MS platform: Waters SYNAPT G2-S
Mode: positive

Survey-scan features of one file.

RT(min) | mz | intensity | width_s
11.15 | 371.127 | 2.6e2 | 3
11.15 | 308.206 | 2.7e2 | 2
11.15 | 284.328 | 2.9e2 | 1
11.16 | 159.059 | 2.4e2 | 2
11.16 | 866.199 | 2.4e2 | 2
11.16 | 311.126 | 4.8e2 | 2
11.16 | 504.682 | 3.9e2 | 5
11.16 | 517.694 | 5.2e2 | 3
11.17 | 622.794 | 2.7e2 | 1
11.17 | 594.766 | 5.3e2 | 1
11.17 | 170.129 | 5.0e2 | 2
11.17 | 346.312 | 3.1e2 | 3
11.17 | 1031.357 | 2.5e2 | 2
11.17 | 1034.387 | 3.1e2 | 2
11.17 | 604.606 | 2.8e2 | 2
11.18 | 175.133 | 4.5e2 | 4
11.18 | 980.330 | 2.8e2 | 4
11.19 | 343.230 | 2.8e2 | 2
11.19 | 623.294 | 2.3e2 | 3
11.20 | 790.560 | 2.8e2 | 3
11.20 | 369.245 | 3.0e2 | 2
11.20 | 595.262 | 2.7e2 | 6
11.21 | 230.249 | 3.6e2 | 4
11.21 | 330.323 | 3.3e2 | 2
11.22 | 161.060 | 5.4e2 | 5
11.22 | 411.285 | 3.4e2 | 2
11.22 | 1004.334 | 2.8e2 | 5
11.22 | 372.330 | 5.1e2 | 7
11.22 | 310.234 | 3.3e2 | 3
11.22 | 359.244 | 2.8e2 | 2
11.23 | 301.283 | 3.4e2 | 4
11.23 | 1031.351 | 2.9e2 | 1
11.23 | 594.766 | 2.5e2 | 3
11.23 | 350.257 | 2.3e2 | 4
11.24 | 366.281 | 3.1e2 | 4
11.25 | 1034.376 | 3.2e2 | 8
11.25 | 319.225 | 2.5e2 | 4
11.26 | 284.334 | 4.1e2 | 2
11.26 | 343.229 | 2.3e2 | 6
11.27 | 369.247 | 2.8e2 | 4
11.27 | 283.264 | 3.8e2 | 6
11.27 | 623.300 | 3.1e2 | 4
11.30 | 288.255 | 4.6e2 | 3
11.30 | 187.143 | 2.3e2 | 3
11.31 | 319.227 | 3.1e2 | 5
11.31 | 343.293 | 3.1e2 | 3
11.31 | 1034.387 | 2.5e2 | 3
11.32 | 372.333 | 4.5e2 | 6
11.32 | 279.230 | 3.4e2 | 2
11.32 | 516.177 | 2.6e2 | 3
11.32 | 523.258 | 2.6e2 | 4
11.32 | 490.664 | 2.4e2 | 5
11.32 | 133.065 | 3.0e2 | 1
11.32 | 518.195 | 2.5e2 | 2
11.33 | 540.447 | 2.3e2 | 2
11.33 | 504.183 | 5.5e2 | 4
11.33 | 790.558 | 4.4e2 | 2
11.33 | 622.795 | 3.5e2 | 3
11.34 | 1007.365 | 2.8e2 | 2
11.34 | 245.229 | 2.8e2 | 1
11.34 | 308.208 | 2.2e2 | 5
11.34 | 194.118 | 4.9e2 | 1
11.34 | 385.565 | 2.5e2 | 2
11.35 | 332.331 | 3.8e2 | 3
11.35 | 346.314 | 3.0e2 | 1
11.35 | 604.610 | 2.6e2 | 1
11.35 | 594.761 | 2.5e2 | 9
11.35 | 228.269 | 4.7e2 | 10
11.35 | 1030.360 | 3.4e2 | 2
11.35 | 502.674 | 3.0e2 | 2
11.36 | 515.680 | 5.1e2 | 3
11.36 | 310.236 | 3.1e2 | 4
11.36 | 504.682 | 4.9e2 | 2
11.36 | 288.253 | 4.7e2 | 1
11.36 | 769.129 | 2.9e2 | 5
11.36 | 490.171 | 2.9e2 | 1
11.37 | 111.093 | 2.9e2 | 4
11.37 | 630.617 | 2.4e2 | 4
11.37 | 790.565 | 3.1e2 | 6
11.37 | 769.120 | 2.9e2 | 1
11.37 | 183.113 | 3.2e2 | 3
11.38 | 1006.360 | 4.8e2 | 2
11.38 | 288.254 | 4.3e2 | 3
11.38 | 140.003 | 3.7e2 | 2
11.38 | 1131.790 | 3.1e2 | 2
11.38 | 327.233 | 2.7e2 | 5
11.38 | 1031.355 | 2.4e2 | 11
11.38 | 279.233 | 4.5e2 | 6
11.38 | 187.145 | 2.9e2 | 5
11.39 | 623.297 | 4.1e2 | 2
11.39 | 604.602 | 3.2e2 | 5
11.40 | 308.209 | 2.5e2 | 5
11.40 | 170.128 | 3.1e2 | 2
11.40 | 622.788 | 2.3e2 | 2
11.40 | 1028.334 | 2.3e2 | 3
11.40 | 1030.354 | 4.9e2 | 2
11.40 | 410.285 | 4.5e2 | 1
11.40 | 490.171 | 2.8e2 | 2
11.41 | 350.254 | 3.0e2 | 3
11.42 | 1020.354 | 3.4e2 | 2
11.43 | 149.060 | 3.4e2 | 6
11.43 | 766.654 | 2.9e2 | 10
11.43 | 371.164 | 3.8e2 | 9
11.43 | 928.708 | 2.6e2 | 2
11.43 | 1008.362 | 2.3e2 | 1
11.44 | 337.105 | 5.1e2 | 3
11.44 | 508.002 | 4.0e2 | 1
11.44 | 606.560 | 3.7e2 | 3
11.44 | 415.152 | 4.6e2 | 3
11.44 | 622.798 | 2.7e2 | 1
11.44 | 345.245 | 2.8e2 | 3
11.45 | 283.263 | 3.0e2 | 1
11.45 | 281.247 | 2.3e2 | 6
11.46 | 417.335 | 2.3e2 | 4
11.46 | 285.290 | 4.4e2 | 5
11.46 | 490.665 | 2.9e2 | 3
11.46 | 403.322 | 2.6e2 | 3
11.46 | 327.078 | 5.0e2 | 6
11.46 | 1021.365 | 4.1e2 | 3
11.46 | 200.201 | 3.9e2 | 3
11.47 | 594.764 | 4.0e2 | 2
11.47 | 623.301 | 2.7e2 | 2
11.47 | 518.193 | 2.3e2 | 4
11.47 | 605.605 | 2.2e2 | 3
11.47 | 332.329 | 3.6e2 | 2
11.47 | 369.243 | 3.4e2 | 7
11.47 | 149.024 | 2.5e2 | 7
11.47 | 359.241 | 2.4e2 | 9
11.48 | 1006.338 | 4.0e2 | 3
11.48 | 381.255 | 4.3e2 | 2
11.48 | 341.093 | 2.5e2 | 6
11.48 | 327.234 | 3.2e2 | 4
11.48 | 1034.376 | 2.5e2 | 5
11.49 | 354.287 | 4.7e2 | 3
11.49 | 279.232 | 4.6e2 | 8
11.49 | 504.183 | 4.4e2 | 2
11.49 | 979.330 | 3.1e2 | 2
11.49 | 423.244 | 2.7e2 | 2
11.49 | 518.199 | 2.5e2 | 4
11.49 | 385.065 | 4.8e2 | 4
11.49 | 261.127 | 4.0e2 | 2
11.49 | 355.151 | 3.3e2 | 2
11.49 | 570.313 | 2.3e2 | 5
11.50 | 161.060 | 4.9e2 | 2
11.50 | 467.202 | 4.4e2 | 2
11.50 | 343.228 | 2.4e2 | 3
11.50 | 591.282 | 2.4e2 | 3
11.50 | 517.695 | 4.1e2 | 2
11.50 | 325.215 | 3.1e2 | 5
11.50 | 503.276 | 2.8e2 | 3
11.51 | 570.302 | 5.5e2 | 3
11.51 | 194.116 | 2.2e2 | 4
11.51 | 539.350 | 4.3e2 | 4
11.51 | 1022.368 | 3.3e2 | 3
11.51 | 124.087 | 3.1e2 | 4
11.51 | 288.252 | 2.9e2 | 8
11.51 | 321.242 | 2.7e2 | 8
11.54 | 399.174 | 3.8e2 | 3
11.54 | 269.267 | 3.6e2 | 5
11.54 | 1030.352 | 2.8e2 | 6
11.54 | 508.004 | 3.9e2 | 5
11.56 | 471.326 | 5.7e2 | 5
11.56 | 411.299 | 4.0e2 | 3
11.56 | 245.229 | 2.3e2 | 2
11.56 | 768.132 | 3.8e2 | 1
11.56 | 346.310 | 2.8e2 | 6
11.57 | 170.130 | 4.4e2 | 2
11.57 | 342.271 | 3.4e2 | 3
11.57 | 1022.376 | 3.3e2 | 1
11.57 | 343.298 | 3.3e2 | 4
11.57 | 369.245 | 2.7e2 | 4
11.57 | 490.165 | 5.2e2 | 6
11.57 | 604.606 | 3.8e2 | 2
11.57 | 539.343 | 2.7e2 | 5
11.57 | 355.151 | 2.5e2 | 2
11.58 | 504.181 | 4.6e2 | 5
11.58 | 570.303 | 4.5e2 | 2
11.58 | 623.294 | 2.9e2 | 8
11.58 | 422.228 | 2.8e2 | 3
11.59 | 285.291 | 2.3e2 | 2
11.60 | 339.159 | 4.8e2 | 5
11.60 | 622.793 | 3.8e2 | 5
11.60 | 357.240 | 3.1e2 | 3
11.60 | 413.287 | 2.3e2 | 6
11.60 | 1042.348 | 3.4e2 | 7
11.60 | 1022.363 | 3.2e2 | 2
11.60 | 89.060 | 3.0e2 | 5
11.60 | 421.331 | 2.9e2 | 2
11.60 | 149.059 | 2.5e2 | 6
11.60 | 321.238 | 2.3e2 | 2
11.60 | 283.264 | 3.1e2 | 9
11.60 | 591.286 | 3.1e2 | 9
11.60 | 149.023 | 2.8e2 | 2
11.61 | 320.286 | 3.7e2 | 5
11.61 | 269.265 | 2.9e2 | 2
11.61 | 266.209 | 2.5e2 | 3
11.61 | 480.276 | 4.7e2 | 4
11.61 | 461.176 | 3.3e2 | 2
11.62 | 241.237 | 2.8e2 | 2
11.62 | 607.557 | 2.6e2 | 4
11.62 | 475.152 | 3.5e2 | 6
11.62 | 461.323 | 3.5e2 | 4
11.62 | 460.185 | 3.4e2 | 4
11.62 | 791.558 | 2.4e2 | 6
11.63 | 133.086 | 2.7e2 | 2
11.63 | 605.605 | 2.5e2 | 3
11.63 | 555.283 | 2.4e2 | 2
11.63 | 343.295 | 4.3e2 | 7
11.63 | 289.154 | 3.3e2 | 3
11.63 | 371.330 | 2.6e2 | 2
11.63 | 355.152 | 2.5e2 | 4
11.63 | 403.319 | 3.4e2 | 9
11.63 | 769.125 | 2.8e2 | 2
11.64 | 175.133 | 3.5e2 | 6
11.64 | 337.105 | 2.3e2 | 3
11.64 | 385.066 | 4.2e2 | 2
11.64 | 460.180 | 3.4e2 | 8
11.64 | 342.267 | 2.6e2 | 2
11.64 | 496.420 | 2.3e2 | 2
11.64 | 517.693 | 4.8e2 | 2
11.64 | 332.332 | 3.3e2 | 3
11.64 | 1034.382 | 3.0e2 | 10
11.64 | 369.241 | 2.5e2 | 3
11.65 | 371.161 | 4.1e2 | 5
11.65 | 471.319 | 3.2e2 | 3
11.65 | 445.219 | 2.9e2 | 4
11.65 | 539.350 | 4.3e2 | 4
11.65 | 171.149 | 3.7e2 | 2
11.65 | 103.076 | 3.3e2 | 1
11.65 | 305.304 | 2.8e2 | 1
11.66 | 570.310 | 3.6e2 | 2
11.66 | 283.261 | 3.2e2 | 3
11.66 | 1022.371 | 2.7e2 | 2
11.66 | 327.238 | 2.2e2 | 4
11.66 | 194.119 | 3.0e2 | 2
11.66 | 555.284 | 2.6e2 | 4
11.66 | 623.293 | 4.2e2 | 1
11.66 | 187.144 | 3.7e2 | 2
11.66 | 1007.349 | 2.6e2 | 4
11.66 | 512.192 | 2.4e2 | 4
11.66 | 631.562 | 2.4e2 | 1
11.67 | 411.303 | 3.6e2 | 4
11.67 | 383.335 | 2.8e2 | 5
11.67 | 281.247 | 2.6e2 | 2
11.67 | 766.654 | 2.5e2 | 1
11.67 | 443.209 | 5.0e2 | 3
11.67 | 403.322 | 4.3e2 | 4
11.67 | 200.202 | 3.9e2 | 9
11.67 | 515.678 | 2.9e2 | 5
11.68 | 1030.345 | 3.0e2 | 1
11.68 | 321.241 | 2.8e2 | 3
11.68 | 204.087 | 2.7e2 | 3
11.68 | 386.295 | 5.4e2 | 4
11.68 | 327.079 | 3.0e2 | 4
11.68 | 421.335 | 2.7e2 | 3
11.68 | 579.536 | 3.6e2 | 2
11.69 | 928.713 | 3.0e2 | 2
11.69 | 505.202 | 2.8e2 | 3
11.69 | 343.230 | 2.4e2 | 3
11.70 | 730.929 | 3.1e2 | 2
11.70 | 421.330 | 3.1e2 | 3
11.70 | 539.275 | 3.4e2 | 6
11.70 | 408.366 | 3.3e2 | 2
11.70 | 285.335 | 2.4e2 | 4
11.70 | 401.266 | 4.7e2 | 2
11.70 | 343.297 | 4.5e2 | 1
11.70 | 525.300 | 3.1e2 | 3
11.70 | 366.282 | 2.5e2 | 5
11.71 | 1006.350 | 4.4e2 | 3
11.71 | 409.283 | 4.1e2 | 3
11.71 | 519.173 | 3.7e2 | 1
11.71 | 285.290 | 3.7e2 | 4
11.71 | 98.985 | 3.3e2 | 6
11.71 | 319.224 | 2.7e2 | 4
11.71 | 279.232 | 4.5e2 | 3
11.71 | 467.207 | 3.9e2 | 2
11.71 | 559.377 | 3.8e2 | 2
11.71 | 195.123 | 3.6e2 | 7
11.71 | 365.318 | 2.3e2 | 2
11.71 | 437.317 | 2.3e2 | 2
11.72 | 283.261 | 3.3e2 | 2
11.72 | 979.321 | 2.9e2 | 8
11.72 | 386.298 | 5.2e2 | 2
11.72 | 515.678 | 2.8e2 | 5
11.72 | 350.253 | 3.1e2 | 7
11.72 | 241.237 | 2.3e2 | 4
11.73 | 194.118 | 3.1e2 | 9
11.73 | 465.249 | 3.6e2 | 3
11.73 | 791.559 | 2.5e2 | 5
11.73 | 554.778 | 2.3e2 | 5
11.73 | 622.794 | 4.1e2 | 4
11.73 | 594.762 | 2.6e2 | 1
11.73 | 371.326 | 2.6e2 | 3
11.74 | 103.076 | 3.8e2 | 1
11.74 | 89.061 | 3.7e2 | 4
11.74 | 177.112 | 2.4e2 | 4
11.74 | 928.719 | 2.3e2 | 4
11.74 | 380.339 | 5.7e2 | 1
11.74 | 519.180 | 4.8e2 | 4
11.74 | 424.361 | 4.4e2 | 1
11.74 | 573.271 | 4.0e2 | 1
11.74 | 1006.360 | 3.8e2 | 4
11.74 | 385.065 | 2.6e2 | 4
11.74 | 584.471 | 2.3e2 | 4
11.74 | 296.294 | 5.4e2 | 5
11.74 | 422.342 | 4.0e2 | 1
11.74 | 403.320 | 3.7e2 | 3
11.74 | 769.121 | 2.5e2 | 5
11.75 | 595.320 | 4.5e2 | 5
11.75 | 297.243 | 3.1e2 | 5
11.75 | 604.606 | 3.9e2 | 3
11.75 | 767.663 | 2.5e2 | 6
11.78 | 579.532 | 3.7e2 | 6
11.78 | 573.278 | 3.0e2 | 3
11.78 | 371.165 | 2.7e2 | 3
11.79 | 408.340 | 5.6e2 | 8
11.79 | 327.080 | 4.5e2 | 4
11.79 | 479.271 | 4.3e2 | 3
11.79 | 371.162 | 3.1e2 | 8
11.79 | 515.351 | 2.7e2 | 4
11.79 | 1007.355 | 2.6e2 | 9
11.79 | 281.249 | 2.5e2 | 4
11.79 | 341.274 | 3.3e2 | 4
11.79 | 285.334 | 2.4e2 | 3
11.79 | 452.395 | 3.6e2 | 7
11.79 | 409.282 | 3.2e2 | 5
11.79 | 441.292 | 2.2e2 | 1
11.80 | 490.164 | 3.6e2 | 1
11.80 | 444.210 | 2.3e2 | 4
11.80 | 301.286 | 5.7e2 | 10
11.80 | 381.252 | 5.2e2 | 10
11.80 | 369.243 | 3.5e2 | 4
11.80 | 465.388 | 3.0e2 | 5
11.80 | 622.799 | 2.8e2 | 3
11.80 | 332.331 | 4.3e2 | 6
11.80 | 577.518 | 2.7e2 | 2
11.80 | 929.713 | 2.7e2 | 3
11.80 | 570.300 | 2.7e2 | 1
11.80 | 607.555 | 2.6e2 | 1
11.80 | 413.292 | 2.5e2 | 4
11.81 | 1021.386 | 3.1e2 | 3
11.81 | 341.090 | 2.4e2 | 1
11.81 | 539.346 | 2.3e2 | 2
11.81 | 554.774 | 3.3e2 | 5
11.81 | 1022.375 | 3.1e2 | 7
11.81 | 280.264 | 2.5e2 | 3
11.82 | 283.262 | 4.0e2 | 6
11.82 | 399.178 | 3.0e2 | 7
11.82 | 321.242 | 2.8e2 | 4
11.82 | 603.400 | 2.5e2 | 5
11.82 | 555.288 | 2.5e2 | 2
11.82 | 445.293 | 4.7e2 | 3
11.82 | 425.365 | 3.9e2 | 2
11.82 | 327.235 | 2.5e2 | 5
11.82 | 341.094 | 4.5e2 | 4
11.82 | 595.264 | 3.6e2 | 2
11.82 | 89.060 | 3.5e2 | 2
11.82 | 471.314 | 2.5e2 | 3
11.82 | 394.311 | 2.3e2 | 2
11.83 | 428.039 | 5.0e2 | 3
11.83 | 430.323 | 4.7e2 | 6
11.83 | 509.421 | 2.6e2 | 2
11.83 | 460.180 | 2.3e2 | 1
11.83 | 606.560 | 5.4e2 | 1
11.83 | 341.263 | 4.8e2 | 2
11.83 | 297.240 | 4.7e2 | 9
11.83 | 524.312 | 3.1e2 | 3
11.83 | 473.398 | 2.6e2 | 8
11.83 | 469.390 | 4.4e2 | 3
11.83 | 290.087 | 2.9e2 | 3
11.83 | 769.117 | 2.3e2 | 1
11.84 | 343.295 | 3.7e2 | 8
11.84 | 419.317 | 3.2e2 | 3
11.84 | 592.262 | 3.0e2 | 5
11.84 | 365.139 | 2.9e2 | 2
11.84 | 521.327 | 2.6e2 | 2
11.84 | 400.361 | 2.3e2 | 5
11.84 | 133.085 | 4.0e2 | 1
11.84 | 623.297 | 4.0e2 | 4
11.84 | 452.365 | 3.3e2 | 3
11.84 | 366.280 | 2.5e2 | 3
11.84 | 744.444 | 2.5e2 | 2
11.84 | 1131.789 | 3.8e2 | 2
11.84 | 1068.645 | 2.6e2 | 3
11.84 | 893.553 | 2.6e2 | 3
11.85 | 1022.365 | 3.4e2 | 9
11.85 | 457.290 | 2.9e2 | 5
11.85 | 1006.354 | 3.8e2 | 2
11.85 | 350.254 | 3.0e2 | 4
11.85 | 386.297 | 3.1e2 | 2
11.85 | 573.275 | 2.9e2 | 4
11.85 | 480.278 | 2.6e2 | 1
11.86 | 151.097 | 5.0e2 | 1
11.86 | 195.123 | 3.9e2 | 4
11.86 | 385.068 | 3.1e2 | 6
11.86 | 425.369 | 3.0e2 | 6
11.86 | 327.234 | 2.9e2 | 2
11.86 | 927.725 | 2.8e2 | 3
11.86 | 474.349 | 5.0e2 | 4
11.86 | 1024.618 | 3.5e2 | 2
